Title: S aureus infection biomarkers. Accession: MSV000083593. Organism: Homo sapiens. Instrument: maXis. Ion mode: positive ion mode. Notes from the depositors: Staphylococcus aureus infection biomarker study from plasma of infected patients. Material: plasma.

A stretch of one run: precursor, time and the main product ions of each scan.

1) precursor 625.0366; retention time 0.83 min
393.968|44
455.987|40
477.990|73
540.005|161
541.012|42
558.016|48
622.028|999
623.031|346

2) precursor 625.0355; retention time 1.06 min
475.996|44
477.989|67
540.006|144
558.015|58
622.029|999
623.032|310

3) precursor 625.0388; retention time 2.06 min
393.970|44
455.988|46
475.994|53
477.987|72
540.007|166
541.010|41
558.018|56
622.029|999
623.032|379

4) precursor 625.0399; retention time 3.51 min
393.970|48
475.989|45
477.987|63
540.006|174
541.010|45
558.016|54
622.029|999
623.033|331

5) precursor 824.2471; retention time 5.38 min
83.045|60
101.074|59
120.080|315
129.063|73
129.101|145
130.063|60
136.075|178
137.082|73
141.066|137
155.083|56
159.092|192
162.090|154
170.057|57
183.079|75
184.071|77
187.074|118
191.118|75
203.063|73
207.112|999
226.124|117
227.105|59
235.108|347
240.130|118
244.098|77
310.132|54
315.125|70
536.247|68
537.274|58

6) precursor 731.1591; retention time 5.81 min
129.108|73
146.982|52
159.092|223
170.044|62
184.075|999
185.073|119
193.134|64
243.156|50
510.289|52

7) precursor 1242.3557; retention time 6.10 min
120.080|348
129.103|210
130.049|223
136.074|444
146.982|89
147.077|282
169.097|235
173.096|73
184.073|93
223.109|130
230.112|135
231.100|107
248.124|415
270.147|243
287.140|96
288.154|468
375.205|94
381.176|77
398.171|195
399.201|155
416.212|999
417.213|110
440.214|160
455.221|85
490.279|71
556.271|79
684.328|86
702.335|108

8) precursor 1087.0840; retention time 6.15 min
120.080|261
129.100|110
136.074|700
137.078|116
141.103|125
147.078|212
169.094|98
170.048|169
184.073|89
201.123|183
213.083|89
215.135|137
219.148|88
229.123|140
231.097|89
248.125|341
269.119|141
270.103|83
270.149|184
283.143|148
288.154|193
353.190|88
398.210|292
416.212|999
417.216|120
628.331|102
645.331|115
702.339|157

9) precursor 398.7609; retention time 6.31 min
86.097|85
143.009|47
163.015|145
181.023|68
184.073|155
216.977|61
258.038|47
263.254|44
295.196|52
313.202|80
319.193|350
321.208|46
331.211|166
337.204|999
338.204|208
339.213|144
340.223|83
355.219|92
360.215|44

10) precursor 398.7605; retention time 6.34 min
86.093|42
110.976|51
125.002|88
162.945|46
163.014|197
179.020|46
181.030|55
184.074|204
203.068|41
216.979|73
295.192|40
313.203|78
319.191|282
320.199|72
331.216|184
337.205|999
338.209|190
339.223|228
349.219|44
355.222|56
360.232|42

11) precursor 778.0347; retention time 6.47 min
110.070|50
123.115|43
146.981|999
164.994|47
181.031|40
184.074|624
445.269|50
465.234|97
478.324|232
479.309|52
502.333|139
503.333|50
504.342|76
526.329|56
575.495|198
576.490|59
577.511|41
594.450|45
597.386|49
597.480|463
598.490|153
721.480|441
722.488|130
733.624|44

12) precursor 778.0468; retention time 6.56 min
86.094|121
123.115|46
146.982|709
184.073|999
185.077|68
263.226|42
289.284|45
337.197|68
419.254|42
465.225|51
478.267|44
478.331|117
479.343|72
502.297|67
502.332|188
503.325|109
504.334|101
575.507|269
576.510|104
597.480|541
598.483|232
598.576|43
721.475|459
722.472|182

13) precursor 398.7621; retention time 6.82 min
115.958|46
121.101|41
124.999|224
162.943|45
163.014|300
181.028|81
184.072|197
216.978|57
283.262|47
295.194|76
313.204|177
314.204|47
319.193|359
320.199|117
321.203|42
331.216|156
337.204|999
338.207|266
339.221|324
340.227|58
355.221|104
357.228|61

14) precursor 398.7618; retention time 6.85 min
125.001|133
163.017|227
181.023|42
184.072|189
258.034|51
295.194|45
313.202|160
319.194|459
321.202|85
331.217|173
337.205|999
338.207|113
339.222|332
340.220|62
355.219|73
357.226|70

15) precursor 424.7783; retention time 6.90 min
104.108|59
124.997|232
163.012|230
180.956|52
181.030|73
184.069|221
201.048|47
216.976|193
223.007|59
227.049|59
237.072|54
263.255|85
313.197|59
343.195|999
344.203|116
345.148|47
345.205|145
361.206|380
363.205|61
367.189|284
368.201|192
369.215|64
384.219|53

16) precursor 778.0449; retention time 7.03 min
86.099|52
146.982|736
184.074|999
185.073|46
239.235|66
465.246|47
478.325|167
479.334|56
502.329|203
503.330|59
504.349|66
575.499|245
576.510|71
577.513|45
597.484|408
598.490|145
599.509|45
721.478|299
722.480|66

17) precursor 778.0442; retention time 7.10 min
86.094|48
124.998|58
146.981|742
184.073|999
185.074|88
478.326|153
479.340|50
502.332|105
503.330|40
504.347|61
575.504|263
576.503|89
597.408|41
597.486|534
598.488|172
599.500|77
721.479|391
722.478|187

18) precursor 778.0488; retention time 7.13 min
86.096|44
146.981|677
184.073|999
185.077|44
465.233|63
478.323|143
502.331|122
504.339|66
524.321|50
575.498|234
576.505|104
577.536|44
597.483|509
598.487|171
721.479|291
722.478|84

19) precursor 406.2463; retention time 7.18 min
86.097|136
124.999|250
130.997|95
134.992|78
146.994|77
152.994|96
156.997|77
163.013|237
170.998|93
177.978|71
183.036|114
184.074|999
185.014|80
185.080|107
189.005|138
190.010|104
191.004|135
199.022|109
203.021|82
233.081|74
239.236|74
256.000|75
262.250|166
264.268|105
330.027|77
334.170|76
335.167|226
352.179|107

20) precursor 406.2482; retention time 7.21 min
86.095|85
125.000|340
140.988|67
163.013|203
166.997|75
174.988|128
181.024|93
181.046|70
184.074|999
184.954|58
185.008|117
185.072|56
188.980|49
189.004|152
191.005|100
199.021|66
216.981|79
257.993|50
262.252|267
264.267|133
291.133|61
331.133|76
334.168|75
335.167|164
336.158|68
337.170|69
344.203|60
352.180|56

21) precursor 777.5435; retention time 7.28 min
146.981|446
184.073|999
185.076|76
478.325|109
502.328|142
503.331|48
575.500|188
576.495|50
597.486|386
598.489|69
721.476|223
722.481|61

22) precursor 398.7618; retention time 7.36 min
86.094|45
124.999|171
163.016|275
181.025|44
184.070|180
216.975|61
295.193|66
313.205|86
319.195|355
320.191|55
321.208|86
331.216|187
332.222|47
337.205|999
338.212|198
339.220|247
340.221|51
341.199|52
355.214|96
357.231|48

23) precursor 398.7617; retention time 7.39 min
125.000|108
163.016|195
181.028|47
184.073|285
198.971|51
216.978|62
262.255|41
295.195|72
311.295|118
312.302|66
313.204|136
319.198|247
320.197|57
321.214|74
331.214|179
337.203|999
338.208|190
339.221|211
340.227|41
355.216|71
357.238|58
360.220|41

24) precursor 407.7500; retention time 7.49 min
86.097|99
95.084|63
124.998|146
140.983|58
154.999|66
163.016|387
165.019|63
169.017|85
171.034|59
174.989|74
181.023|62
184.073|999
184.985|76
185.013|123
185.073|70
187.000|112
189.005|201
191.000|64
199.006|64
199.026|67
201.002|116
203.020|116
239.059|59
240.096|64
262.254|135
333.154|72
334.171|85
335.167|120

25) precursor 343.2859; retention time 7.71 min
124.997|208
142.969|53
178.979|50
184.074|999
190.999|53
264.272|404
265.271|102

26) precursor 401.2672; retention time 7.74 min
98.987|41
125.000|127
139.005|43
140.980|43
163.017|150
177.021|48
184.022|66
184.074|999
185.074|89
196.023|46
216.975|47
256.006|105
258.005|96
262.248|46
264.267|100
265.270|44
272.982|62
313.205|54
319.195|100
320.201|91
321.210|44
331.217|85
332.219|43
337.205|416
338.208|54
339.221|206
355.215|71
357.237|44

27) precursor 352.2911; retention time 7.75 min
125.000|191
184.073|999
185.075|72
264.268|664
265.272|116

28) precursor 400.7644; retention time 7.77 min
86.098|46
102.091|65
124.999|120
163.016|60
181.026|44
184.073|999
185.076|78
236.061|45
250.077|45
256.002|51
258.001|59
264.267|68
273.016|69
274.001|90
313.215|55
319.197|109
331.213|97
337.206|305
338.210|61
339.218|108
340.223|93

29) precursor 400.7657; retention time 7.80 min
86.096|69
124.999|69
163.016|59
184.073|999
185.076|79
214.940|58
216.976|42
255.006|49
255.998|43
258.000|65
264.267|113
321.208|40
331.208|40
337.205|135
339.221|84

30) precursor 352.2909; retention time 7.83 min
86.097|53
124.999|162
184.073|999
185.077|42
264.268|567
265.271|120

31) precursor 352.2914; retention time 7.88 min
86.097|43
125.000|154
184.073|999
185.076|45
264.268|562
265.272|106

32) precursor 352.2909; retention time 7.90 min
124.999|152
184.073|999
185.076|67
256.264|47
264.268|609
265.272|122

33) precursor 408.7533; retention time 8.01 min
95.087|121
124.999|235
130.995|84
136.995|74
140.988|83
143.001|89
161.013|91
163.014|342
165.023|53
174.991|104
180.987|53
181.028|156
184.073|999
185.010|103
189.001|134
191.004|85
191.035|68
195.001|59
211.027|65
215.017|74
217.034|81
225.041|60
227.048|61
262.253|92
264.265|137
334.161|67
336.184|111
354.188|53

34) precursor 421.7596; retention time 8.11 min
98.974|61
124.999|148
137.000|71
139.010|68
153.017|75
157.018|88
163.016|192
169.016|82
179.038|68
181.030|78
183.031|84
184.073|999
185.012|103
185.045|69
189.005|186
191.007|69
201.003|65
216.975|113
219.069|80
237.041|79
239.054|89
240.103|73
264.266|87
267.092|69
334.159|82
335.170|149
339.221|151
419.250|85

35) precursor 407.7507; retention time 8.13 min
109.102|67
124.999|308
131.001|74
140.980|102
142.999|68
157.014|70
163.015|314
169.016|102
170.998|100
171.032|84
174.990|165
179.015|101
183.030|86
184.073|999
185.013|137
189.005|225
191.000|112
201.005|68
205.025|95
215.031|83
225.048|71
227.037|84
255.009|67
263.255|68
264.268|164
272.992|80
334.169|72
354.196|87

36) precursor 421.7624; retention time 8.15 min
125.001|115
140.978|64
143.980|44
163.017|86
167.000|60
167.035|62
171.001|47
174.996|71
178.018|47
181.043|74
184.073|999
185.006|84
185.077|75
189.007|175
190.995|50
201.007|59
203.026|86
207.067|42
224.003|42
225.041|48
234.042|51
255.989|40
258.006|56
334.170|99
335.169|47
339.221|104
343.190|60
419.245|60

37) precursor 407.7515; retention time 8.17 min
86.093|72
95.081|67
98.986|96
125.000|184
131.002|109
140.984|111
152.992|59
155.000|57
157.017|56
163.015|272
167.036|57
171.033|79
174.992|166
179.033|62
181.027|87
184.073|999
185.007|149
187.003|76
191.002|71
199.009|73
199.029|141
203.019|58
258.004|59
262.258|134
264.268|89
334.166|112
335.160|85
336.171|79

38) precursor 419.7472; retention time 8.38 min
86.098|165
124.998|195
153.023|115
153.992|77
157.015|135
158.997|78
163.016|371
166.061|90
166.998|88
168.990|98
169.015|103
170.993|118
174.990|153
177.020|92
181.020|128
182.995|87
184.073|999
185.008|133
185.076|153
189.006|207
191.004|117
191.034|118
193.050|83
203.018|106
211.023|94
223.023|131
226.035|87
334.177|83

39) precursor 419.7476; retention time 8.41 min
86.097|174
104.110|100
124.999|320
140.984|209
142.980|102
153.992|106
156.994|87
157.012|180
163.015|512
164.020|110
164.996|86
166.982|99
167.000|94
169.014|175
176.985|86
177.017|123
181.024|134
184.073|999
185.008|180
189.003|255
191.007|108
197.010|89
201.006|174
203.004|142
207.028|91
217.029|90
223.028|97
358.166|180

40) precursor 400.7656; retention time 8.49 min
86.097|44
102.093|44
115.964|50
125.000|102
157.014|54
170.012|78
171.012|42
179.037|54
184.048|162
184.074|999
185.075|71
216.025|56
238.078|50
250.255|94
255.004|78
258.001|83
259.998|58
262.252|58
264.268|150
271.940|44
274.988|42
275.987|52
337.206|119

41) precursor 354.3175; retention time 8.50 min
125.000|133
184.074|999
185.074|81
264.268|637
265.269|77

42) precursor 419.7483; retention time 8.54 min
86.096|179
124.999|392
140.984|173
142.980|100
151.008|116
153.020|101
153.989|90
155.001|100
163.016|603
167.001|119
169.016|107
170.994|138
174.993|124
181.025|169
182.999|98
184.072|999
185.008|169
189.006|116
191.002|141
199.028|96
201.004|95
203.021|109
211.028|161
223.029|101
225.024|94
229.040|113
241.037|115
358.172|93

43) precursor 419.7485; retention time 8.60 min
86.097|80
125.000|233
131.001|133
140.984|146
155.002|110
160.978|70
163.015|622
164.015|73
167.001|124
168.998|80
169.015|74
170.993|108
171.032|88
174.989|102
181.023|214
183.004|69
184.073|999
185.015|113
187.006|76
189.006|168
190.996|144
205.016|84
211.029|108
223.025|93
229.040|76
258.003|100
283.261|75
358.170|86

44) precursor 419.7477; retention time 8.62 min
86.096|91
124.999|370
140.984|249
153.019|83
153.990|131
155.002|89
157.016|117
163.014|510
167.003|92
169.015|89
170.995|82
174.989|81
181.017|233
182.995|118
184.074|999
185.007|99
187.002|119
189.005|242
191.005|168
197.007|79
203.020|107
205.058|90
209.006|93
211.025|162
223.030|134
225.041|115
229.034|88
358.170|87

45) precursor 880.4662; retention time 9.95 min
104.106|58
184.074|140
303.991|53
305.978|999
306.980|167
307.983|71
880.472|223

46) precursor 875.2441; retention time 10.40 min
149.045|69
167.055|117
221.084|110
225.046|133
226.045|63
239.096|597
240.093|74
281.051|139
285.010|211
299.059|506
300.063|183
301.050|77
305.977|65
341.023|65
344.976|63
355.069|999
356.069|271
357.068|117
358.066|59
359.024|262
360.029|76
373.077|106
415.039|246
416.047|109
417.033|50
429.081|112
431.084|49
503.121|47

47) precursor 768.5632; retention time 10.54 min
125.132|59
184.073|999
341.267|64
341.313|110
342.302|55
625.521|77
627.534|225
628.522|73
628.556|103
708.498|53
709.519|54

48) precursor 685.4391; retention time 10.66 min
684.994|56
685.335|76
685.436|999

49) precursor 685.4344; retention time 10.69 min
685.190|9
685.305|31
685.435|999

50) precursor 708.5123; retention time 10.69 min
184.072|454
185.078|57
439.200|262
440.182|52
441.208|41
495.215|121
495.269|999
496.265|335
497.268|89
551.328|922
552.331|251
553.335|172
607.288|42
607.391|675
608.391|311
609.395|52
663.390|46
663.452|339
664.419|86
664.458|134

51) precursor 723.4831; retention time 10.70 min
184.070|44
439.194|86
495.265|315
496.271|160
551.331|431
552.338|139
553.324|48
607.393|330
608.394|132
663.401|47
663.447|111
664.458|84
685.435|999
686.440|118
